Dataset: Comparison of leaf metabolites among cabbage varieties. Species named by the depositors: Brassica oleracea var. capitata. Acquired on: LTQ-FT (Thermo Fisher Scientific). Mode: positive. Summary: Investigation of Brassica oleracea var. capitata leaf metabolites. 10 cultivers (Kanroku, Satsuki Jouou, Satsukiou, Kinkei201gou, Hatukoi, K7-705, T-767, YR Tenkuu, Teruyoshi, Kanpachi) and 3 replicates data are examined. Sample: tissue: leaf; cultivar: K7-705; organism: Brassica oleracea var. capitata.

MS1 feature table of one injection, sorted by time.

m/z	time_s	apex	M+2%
1140.865	3053	1.4e4	-
1041.814	3053	1.1e4	-
811.376	3053	9.5e3	-
810.838	3053	6.7e3	-
1016.810	3055	1.4e4	-
430.371	3055	1.1e4	-
1119.769	3055	1.0e4	-
382.037	3055	8.7e3	-
1019.751	3057	2.5e4	-
1037.780	3057	1.7e4	-
615.405	3057	1.5e4	-
376.051	3057	1.3e4	-
851.253	3057	1.2e4	-
797.599	3057	1.1e4	-
707.481	3057	9.5e3	-
997.766	3059	3.4e4	-
309.997	3059	3.2e4	-
1038.794	3059	2.2e4	-
758.570	3059	1.4e4	-
1101.612	3059	1.2e4	-
941.640	3059	1.0e4	-
611.169	3059	7.7e3	-
1124.795	3059	7.6e3	-
235.187	3059	7.1e3	-
1124.721	3061	4.0e4	-
617.514	3061	1.4e4	-
1102.794	3061	6.1e3	-
1014.792	3063	3.1e4	-
1085.695	3063	1.5e4	-
732.482	3063	1.2e4	-
269.815	3063	1.1e4	-
1107.677	3063	1.0e4	-
943.656	3063	1.0e4	-
702.537	3065	1.6e4	-
539.623	3065	1.3e4	-
574.491	3065	1.0e4	-
1101.558	3065	8.7e3	-
1120.653	3065	8.5e3	-
311.001	3065	7.2e3	-
381.030	3066	9.6e3	-
702.214	3068	3.0e4	-
376.022	3068	2.7e4	-
378.018	3068	2.0e4	-
732.580	3070	2.7e4	-
818.914	3070	1.3e4	-
1118.795	3070	8.4e3	-
803.562	3070	7.6e3	-
629.193	3072	1.9e4	-
1102.637	3072	1.3e4	-
1340.838	3072	1.3e4	-
610.211	3072	1.1e4	-
1083.620	3072	6.8e3	-
1316.743	3074	2.1e4	-
658.510	3074	2.0e4	-
1084.490	3074	1.3e4	-
311.995	3074	1.2e4	-
1124.800	3074	8.5e3	-
780.554	3076	2.2e4	-
1176.695	3076	1.1e4	-
336.326	3076	1.1e4	-
732.500	3076	1.1e4	-
1119.766	3076	1.0e4	-
725.453	3076	7.2e3	-
732.529	3078	4.4e4	-
655.277	3078	1.6e4	-
1341.840	3078	1.3e4	-
1147.758	3078	1.2e4	-
742.539	3078	1.1e4	-
740.523	3080	1.2e4	-
1114.728	3080	9.2e3	-
1120.661	3080	8.5e3	-
865.526	3082	2.0e4	-
1320.774	3082	1.7e4	-
733.596	3082	8.5e3	-
382.029	3084	4.1e4	-
541.281	3084	1.6e4	-
1061.515	3084	1.3e4	-
612.208	3086	1.8e4	-
539.625	3086	1.5e4	-
699.496	3086	1.0e4	-
610.307	3086	8.7e3	-
1318.758	3088	2.0e4	-
1039.796	3088	1.8e4	-
1321.784	3088	1.4e4	-
811.402	3088	1.3e4	-
843.629	3088	1.0e4	-
309.997	3089	4.1e4	-
1036.777	3089	2.8e4	-
380.038	3089	2.8e4	-
641.270	3089	1.5e4	-
842.652	3089	1.5e4	-
376.022	3091	2.8e4	-
378.018	3091	2.3e4	-
380.041	3091	2.2e4	-
614.484	3091	1.6e4	-
1123.794	3091	1.5e4	-
1118.763	3091	1.4e4	-
1315.740	3093	2.6e4	-
1295.770	3093	2.2e4	-
776.233	3093	1.6e4	-
397.383	3093	1.4e4	-
1028.809	3093	1.2e4	-
359.739	3093	1.1e4	-
1040.808	3095	1.9e4	-
1125.725	3095	1.8e4	-
1015.796	3095	1.7e4	-
470.357	3095	1.1e4	-
1084.517	3095	8.4e3	-
392.287	3097	3.2e4	-
702.476	3097	8.1e3	-
1119.768	3097	8.0e3	-
391.290	3099	1.0e4	-
570.457	3101	2.1e4	-
235.185	3101	1.5e4	-
625.458	3101	1.4e4	-
1102.635	3101	1.1e4	-
223.618	3103	1.1e4	-
1024.787	3103	9.4e3	-
599.504	3103	7.5e3	-
842.625	3104	2.0e4	-
810.874	3104	1.6e4	-
610.259	3104	1.5e4	-
539.637	3104	1.3e4	-
1139.697	3104	1.1e4	-
864.655	3106	7.9e3	-
871.521	3106	7.4e3	-
574.491	3106	7.2e3	-
309.997	3108	3.5e4	-
1293.756	3108	2.6e4	-
380.022	3108	2.5e4	-
999.559	3108	2.0e4	-
609.269	3108	1.7e4	-
707.491	3108	1.6e4	-
379.029	3108	1.6e4	-
1023.783	3108	1.3e4	-
1017.813	3108	1.3e4	-
766.316	3108	1.3e4	-
998.290	3108	1.1e4	-
1085.696	3108	9.8e3	-
380.014	3108	8.0e3	-
724.461	3108	6.5e3	-
391.274	3110	1.1e4	-
1082.495	3110	1.0e4	-
643.588	3110	1.0e4	-
377.047	3112	1.9e4	-
526.432	3112	1.7e4	-
235.186	3112	1.6e4	-
1101.614	3112	1.5e4	-
1127.693	3112	1.4e4	-
397.383	3112	1.3e4	-
595.472	3112	1.2e4	-
379.048	3112	9.6e3	-
811.401	3114	1.2e4	-
866.528	3114	9.9e3	-
1022.769	3114	9.4e3	-
956.632	3117	4.5e4	-
382.029	3117	4.2e4	-
850.252	3117	1.9e4	-
1370.382	3117	1.4e4	-
1280.216	3117	1.1e4	-
699.496	3117	7.3e3	-
1123.505	3119	9.5e3	-
609.238	3119	9.1e3	-
702.536	3119	8.2e3	-
309.997	3121	3.0e4	-
1148.329	3121	9.5e3	-
1124.797	3121	9.2e3	-
925.272	3121	8.8e3	-
777.233	3121	8.3e3	-
871.574	3123	4.3e4	-
718.539	3123	1.4e4	-
810.939	3123	7.9e3	-
851.253	3125	1.2e4	-
926.269	3125	1.0e4	-
717.527	3125	1.0e4	-
1060.511	3126	1.9e4	-
738.507	3126	1.3e4	-
470.357	3126	1.2e4	-
643.588	3126	1.1e4	-
482.405	3128	1.4e4	-
1443.404	3128	1.3e4	63
703.214	3128	1.3e4	-
740.523	3128	9.6e3	-
376.012	3128	6.6e3	-
1139.734	3128	6.1e3	-
886.556	3130	1.6e4	-
1028.809	3130	1.1e4	-
1140.579	3130	1.1e4	-
818.915	3130	1.1e4	-
269.814	3130	1.0e4	-
1322.788	3130	9.0e3	-
685.455	3130	7.1e3	-
956.581	3130	6.7e3	-
615.499	3132	4.3e4	-
872.577	3132	2.7e4	-
378.018	3132	2.5e4	-
1124.538	3132	1.7e4	-
378.048	3132	1.3e4	-
1370.388	3132	1.1e4	-
1124.796	3132	1.0e4	-
